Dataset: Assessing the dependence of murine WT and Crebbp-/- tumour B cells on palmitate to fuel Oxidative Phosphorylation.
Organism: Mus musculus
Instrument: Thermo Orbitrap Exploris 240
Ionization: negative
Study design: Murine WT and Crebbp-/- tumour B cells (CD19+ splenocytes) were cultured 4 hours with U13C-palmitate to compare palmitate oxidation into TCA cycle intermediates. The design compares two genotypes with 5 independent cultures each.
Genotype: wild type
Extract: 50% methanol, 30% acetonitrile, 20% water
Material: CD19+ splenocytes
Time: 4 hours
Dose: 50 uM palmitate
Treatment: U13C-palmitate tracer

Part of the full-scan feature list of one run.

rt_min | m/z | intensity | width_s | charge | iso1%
7.35 | 306.086 | 4.6e4 | 18 | - | -
7.35 | 419.957 | 4.4e4 | 20 | - | -
7.35 | 406.902 | 3.9e4 | 33 | - | -
7.35 | 259.082 | 3.2e4 | 18 | - | -
7.36 | 857.138 | 9.4e4 | 14 | - | -
7.36 | 408.044 | 9.2e4 | 17 | - | -
7.36 | 796.213 | 8.0e4 | 6 | - | -
7.36 | 479.924 | 5.9e4 | 4 | - | -
7.36 | 668.031 | 5.8e4 | 13 | - | -
7.36 | 793.046 | 5.6e4 | 11 | - | -
7.36 | 285.536 | 4.5e4 | 6 | - | -
7.36 | 147.045 | 4.3e4 | 48 | - | -
7.36 | 158.046 | 3.3e4 | 111 | - | -
7.36 | 435.929 | 3.2e4 | 12 | - | -
7.38 | 585.125 | 6.0e5 | 16 | - | -
7.38 | 98.025 | 5.7e5 | 42 | - | -
7.38 | 521.033 | 4.9e5 | 14 | - | -
7.38 | 316.034 | 4.5e5 | 16 | - | -
7.38 | 710.139 | 3.4e5 | 14 | - | -
7.38 | 401.946 | 1.1e5 | 18 | - | -
7.38 | 411.984 | 4.8e4 | 15 | - | -
7.39 | 587.119 | 1.0e5 | 16 | - | -
7.39 | 111.045 | 4.9e4 | 179 | - | -
7.39 | 341.979 | 4.0e4 | 18 | - | -
7.39 | 235.170 | 3.5e4 | 62 | - | -
7.41 | 175.025 | 5.5e5 | 9 | - | -
7.41 | 837.150 | 8.0e4 | 12 | - | -
7.41 | 648.044 | 7.3e4 | 11 | - | -
7.41 | 865.615 | 4.5e4 | 6 | - | -
7.42 | 125.007 | 2.4e5 | 11 | - | -
7.42 | 74.025 | 1.8e5 | 8 | - | -
7.42 | 374.037 | 1.1e5 | 11 | - | -
7.42 | 854.625 | 1.0e5 | 7 | 2 | 52
7.42 | 885.087 | 8.3e4 | 6 | 1 | 72
7.42 | 875.595 | 7.5e4 | 5 | - | -
7.42 | 812.089 | 7.3e4 | 6 | 2 | 158
7.42 | 250.021 | 5.8e4 | 10 | - | -
7.42 | 822.579 | 3.6e4 | 5 | - | -
7.44 | 130.051 | 4.1e5 | 9 | - | -
7.44 | 79.957 | 3.5e5 | 13 | - | -
7.44 | 771.064 | 2.5e5 | 11 | 1 | 19
7.44 | 811.589 | 1.6e5 | 5 | 1 | 73
7.44 | 896.078 | 1.1e5 | 9 | 1 | 32
7.44 | 792.118 | 9.9e4 | 7 | 1 | 53
7.44 | 83.232 | 3.8e4 | 7 | - | -
7.45 | 124.005 | 1.7e5 | 8 | - | -
7.45 | 124.010 | 1.6e5 | 8 | - | -
7.45 | 874.596 | 8.3e4 | 6 | - | -
7.45 | 523.028 | 6.9e4 | 14 | - | -
7.45 | 217.072 | 5.3e4 | 97 | - | -
7.45 | 133.077 | 4.7e4 | 189 | - | -
7.45 | 124.026 | 3.7e4 | 10 | - | -
7.45 | 254.034 | 3.6e4 | 12 | - | -
7.47 | 835.154 | 2.5e5 | 13 | 1 | 37
7.47 | 165.058 | 1.2e5 | 24 | - | -
7.47 | 125.004 | 1.1e5 | 10 | - | -
7.47 | 366.109 | 5.0e4 | 22 | - | -
7.47 | 141.019 | 3.5e4 | 31 | - | -
7.48 | 646.048 | 2.8e5 | 13 | 1 | 16
7.48 | 300.039 | 2.6e5 | 9 | 1 | 13
7.48 | 367.105 | 1.7e5 | 24 | 1 | 17
7.48 | 171.006 | 1.1e5 | 10 | - | -
7.48 | 298.024 | 8.4e4 | 13 | - | -
7.48 | 711.142 | 7.5e4 | 13 | - | -
7.48 | 712.134 | 7.1e4 | 14 | - | -
7.48 | 191.035 | 7.1e4 | 70 | - | -
7.48 | 134.865 | 5.1e4 | 22 | - | -
7.48 | 522.037 | 4.8e4 | 13 | - | -
7.48 | 317.038 | 4.7e4 | 15 | - | -
7.48 | 808.118 | 3.7e4 | 15 | - | -
7.50 | 396.006 | 8.5e4 | 16 | - | -
7.50 | 396.018 | 7.8e4 | 16 | - | -
7.50 | 165.021 | 3.8e4 | 7 | - | -
7.50 | 169.060 | 3.6e4 | 53 | - | -
7.52 | 174.017 | 2.4e5 | 17 | - | -
7.52 | 318.096 | 1.7e5 | 10 | - | -
7.52 | 586.128 | 9.7e4 | 16 | - | -
7.52 | 286.978 | 8.8e4 | 18 | - | -
7.52 | 306.067 | 5.9e4 | 19 | - | -
7.52 | 289.002 | 4.9e4 | 18 | - | -
7.53 | 732.122 | 1.2e5 | 8 | 1 | 24
7.53 | 543.015 | 1.1e5 | 8 | - | -
7.53 | 486.022 | 9.8e4 | 8 | - | -
7.53 | 381.110 | 9.3e4 | 7 | - | -
7.53 | 754.105 | 5.4e4 | 6 | - | -
7.53 | 505.106 | 4.4e4 | 4 | - | -
7.53 | 218.010 | 4.0e4 | 7 | - | -
7.53 | 167.052 | 4.0e4 | 33 | - | -
7.55 | 186.104 | 4.4e5 | 111 | - | -
7.55 | 88.040 | 3.1e5 | 10 | - | -
7.55 | 215.033 | 2.8e5 | 9 | - | -
7.55 | 607.107 | 2.2e5 | 8 | 1 | 17
7.55 | 195.906 | 1.3e5 | 6 | - | -
7.55 | 418.000 | 1.3e5 | 8 | - | -
7.55 | 272.883 | 1.2e5 | 7 | - | -
7.55 | 217.030 | 9.1e4 | 7 | - | -
7.55 | 310.997 | 8.7e4 | 9 | - | -
7.55 | 130.062 | 6.2e4 | 4 | - | -
7.55 | 291.953 | 5.3e4 | 6 | - | -
7.55 | 479.923 | 4.0e4 | 9 | - | -
7.56 | 671.198 | 1.3e5 | 10 | 1 | 22
7.56 | 629.089 | 6.6e4 | 8 | - | -
7.56 | 818.196 | 4.6e4 | 7 | - | -
7.56 | 417.188 | 4.1e4 | 13 | - | -
7.56 | 304.980 | 3.8e4 | 17 | - | -
7.56 | 591.179 | 3.2e4 | 4 | - | -
7.58 | 482.092 | 3.1e5 | 10 | 1 | 13
7.58 | 164.000 | 1.4e5 | 24 | - | -
7.58 | 206.010 | 8.1e4 | 8 | - | -
7.58 | 693.180 | 7.7e4 | 10 | - | -
7.58 | 341.150 | 7.0e4 | 7 | - | -
7.58 | 537.140 | 4.6e4 | 6 | - | -
7.58 | 359.119 | 4.2e4 | 8 | - | -
7.58 | 504.074 | 4.0e4 | 6 | - | -
7.58 | 547.186 | 3.4e4 | 10 | - | -
7.59 | 390.144 | 1.2e5 | 9 | - | -
7.59 | 277.059 | 6.6e4 | 6 | - | -
7.59 | 460.047 | 4.5e4 | 8 | - | -
7.59 | 297.153 | 3.5e4 | 34 | - | -
7.59 | 181.998 | 3.5e4 | 21 | - | -
7.61 | 601.232 | 3.4e4 | 8 | - | -
7.62 | 313.051 | 4.3e5 | 12 | 1 | 7
7.62 | 546.183 | 1.8e5 | 13 | - | -
7.62 | 165.058 | 1.0e5 | 6 | - | -
7.62 | 353.043 | 8.2e4 | 10 | - | -
7.62 | 349.161 | 8.0e4 | 10 | - | -
7.62 | 524.139 | 5.0e4 | 10 | - | -
7.62 | 229.972 | 4.9e4 | 13 | - | -
7.64 | 129.019 | 6.4e5 | 103 | - | -
7.64 | 375.950 | 1.3e5 | 14 | - | -
7.64 | 135.030 | 1.3e5 | 18 | - | -
7.64 | 328.925 | 3.7e4 | 36 | - | -
7.64 | 126.031 | 3.3e4 | 30 | - | -
7.65 | 568.165 | 6.3e4 | 10 | - | -
7.65 | 217.066 | 3.4e4 | 118 | - | -
7.65 | 248.057 | 3.3e4 | 11 | - | -
7.65 | 148.033 | 3.3e4 | 39 | - | -
7.67 | 167.054 | 5.5e4 | 30 | - | -
7.67 | 269.964 | 4.1e4 | 10 | - | -
7.67 | 419.015 | 3.8e4 | 8 | - | -
7.69 | 377.142 | 4.0e5 | 15 | 1 | 13
7.69 | 250.037 | 1.4e5 | 14 | - | -
7.69 | 632.256 | 6.3e4 | 14 | - | -
7.69 | 170.102 | 4.2e4 | 39 | - | -
7.69 | 410.042 | 3.6e4 | 27 | - | -
7.69 | 288.076 | 3.6e4 | 7 | - | -
7.69 | 527.132 | 3.3e4 | 8 | - | -
7.69 | 188.939 | 3.3e4 | 9 | - | -
7.70 | 206.047 | 4.5e5 | 14 | - | -
7.70 | 319.100 | 7.3e4 | 7 | - | -
7.70 | 166.059 | 4.8e4 | 39 | - | -
7.70 | 297.056 | 4.5e4 | 7 | - | -
7.70 | 292.016 | 3.9e4 | 9 | - | -
7.70 | 220.936 | 3.7e4 | 9 | - | -
7.70 | 246.057 | 3.6e4 | 30 | - | -
7.70 | 399.124 | 3.6e4 | 10 | - | -
7.70 | 382.206 | 3.2e4 | 37 | - | -
7.72 | 272.883 | 3.5e5 | 4 | - | -
7.72 | 239.140 | 3.0e5 | 152 | 1 | 16
7.72 | 232.925 | 2.5e5 | 9 | - | -
7.72 | 195.906 | 2.4e5 | 4 | - | -
7.72 | 74.025 | 1.7e5 | 13 | - | -
7.72 | 108.012 | 6.8e4 | 8 | - | -
7.72 | 310.902 | 6.8e4 | 6 | - | -
7.72 | 366.035 | 6.8e4 | 7 | - | -
7.72 | 233.924 | 4.2e4 | 5 | - | -
7.72 | 194.940 | 4.2e4 | 7 | - | -
7.73 | 355.098 | 1.9e5 | 11 | - | -
7.73 | 118.051 | 1.3e5 | 29 | - | -
7.73 | 281.978 | 1.1e5 | 7 | - | -
7.73 | 421.168 | 1.1e5 | 13 | - | -
7.73 | 272.019 | 1.1e5 | 12 | - | -
7.73 | 312.011 | 8.0e4 | 10 | - | -
7.75 | 154.947 | 2.4e5 | 12 | - | -
7.75 | 165.058 | 9.8e4 | 9 | - | -
7.75 | 174.955 | 9.8e4 | 10 | - | -
7.75 | 268.071 | 8.2e4 | 12 | - | -
7.75 | 290.029 | 8.0e4 | 10 | - | -
7.75 | 298.914 | 4.6e4 | 12 | - | -
7.75 | 166.058 | 4.3e4 | 25 | - | -
7.75 | 288.058 | 4.2e4 | 29 | - | -
7.75 | 80.917 | 3.7e4 | 36 | - | -
7.75 | 137.036 | 3.2e4 | 68 | - | -
7.78 | 325.125 | 1.4e5 | 10 | - | -
7.80 | 292.059 | 1.8e5 | 10 | - | -
7.80 | 356.087 | 1.1e5 | 10 | - | -
7.80 | 273.008 | 5.9e4 | 9 | - | -
7.80 | 470.009 | 5.1e4 | 28 | - | -
7.80 | 241.012 | 4.6e4 | 14 | - | -
7.80 | 757.271 | 4.2e4 | 19 | - | -
7.81 | 334.105 | 4.8e5 | 9 | 1 | 11
7.81 | 131.046 | 4.3e5 | 3 | - | -
7.81 | 207.036 | 1.9e5 | 10 | - | -
7.81 | 154.062 | 1.0e5 | 26 | - | -
7.81 | 503.146 | 7.7e4 | 9 | - | -
7.81 | 589.219 | 7.3e4 | 9 | - | -
7.81 | 201.019 | 6.9e4 | 8 | - | -
7.81 | 502.157 | 5.4e4 | 7 | - | -
7.81 | 357.077 | 5.1e4 | 7 | - | -
7.81 | 225.034 | 5.0e4 | 11 | - | -
